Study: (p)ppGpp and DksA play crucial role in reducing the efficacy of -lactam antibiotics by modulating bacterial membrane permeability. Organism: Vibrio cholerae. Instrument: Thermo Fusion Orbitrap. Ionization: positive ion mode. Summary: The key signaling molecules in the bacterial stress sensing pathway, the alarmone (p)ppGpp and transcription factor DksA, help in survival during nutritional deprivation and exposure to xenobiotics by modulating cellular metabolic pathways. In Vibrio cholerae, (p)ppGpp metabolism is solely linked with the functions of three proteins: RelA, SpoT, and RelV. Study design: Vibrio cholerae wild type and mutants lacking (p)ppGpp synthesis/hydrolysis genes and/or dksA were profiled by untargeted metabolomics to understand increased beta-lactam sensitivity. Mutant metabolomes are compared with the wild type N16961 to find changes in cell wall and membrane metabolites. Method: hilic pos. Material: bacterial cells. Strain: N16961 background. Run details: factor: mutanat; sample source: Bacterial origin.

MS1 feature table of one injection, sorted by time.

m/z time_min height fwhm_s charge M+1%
846.4422 1.69 1.0e4 18 - -
564.3379 1.69 5.5e3 12 - -
358.9799 1.72 7.5e4 81 1 9
375.3662 1.72 2.6e4 11 - -
187.1264 1.72 8.9e3 23 - -
252.1806 1.72 7.5e3 43 - -
402.2124 1.72 6.8e3 19 - -
362.3265 1.75 2.2e4 12 - -
274.2164 1.75 1.3e4 12 - -
274.2323 1.75 9.8e3 11 - -
150.0550 1.78 8.0e4 16 1 10
274.2199 1.78 1.7e4 11 - -
274.2260 1.78 1.0e4 7 - -
274.5400 1.78 7.9e3 11 - -
314.3418 1.78 6.8e3 14 - -
158.9811 1.78 6.2e3 23 - -
90.0551 1.81 2.0e4 12 - -
176.0917 1.81 1.5e4 19 - -
343.2957 1.81 1.3e4 7 - -
286.3104 1.84 3.3e4 18 - -
274.3162 1.84 1.0e4 14 - -
364.2613 1.84 1.0e4 7 - -
158.0812 1.84 8.8e3 28 - -
334.2953 1.84 5.6e3 11 - -
170.0812 1.87 4.7e4 18 - -
248.2498 1.87 2.2e4 11 - -
127.0867 1.87 6.0e3 12 - -
232.2272 1.90 1.4e4 23 - -
264.1078 1.90 1.2e4 30 - -
167.0815 1.90 1.1e4 16 - -
113.0347 1.90 1.1e4 19 - -
148.0969 1.90 1.0e4 14 - -
154.0863 1.90 7.7e3 18 - -
289.2567 1.93 2.8e4 25 - -
161.0921 1.93 2.0e4 21 - -
272.2949 1.93 9.1e3 25 - -
287.3139 1.93 7.7e3 18 - -
348.3110 1.93 7.7e3 23 - -
517.9895 1.93 6.5e3 44 - -
290.0025 1.93 6.1e3 32 - -
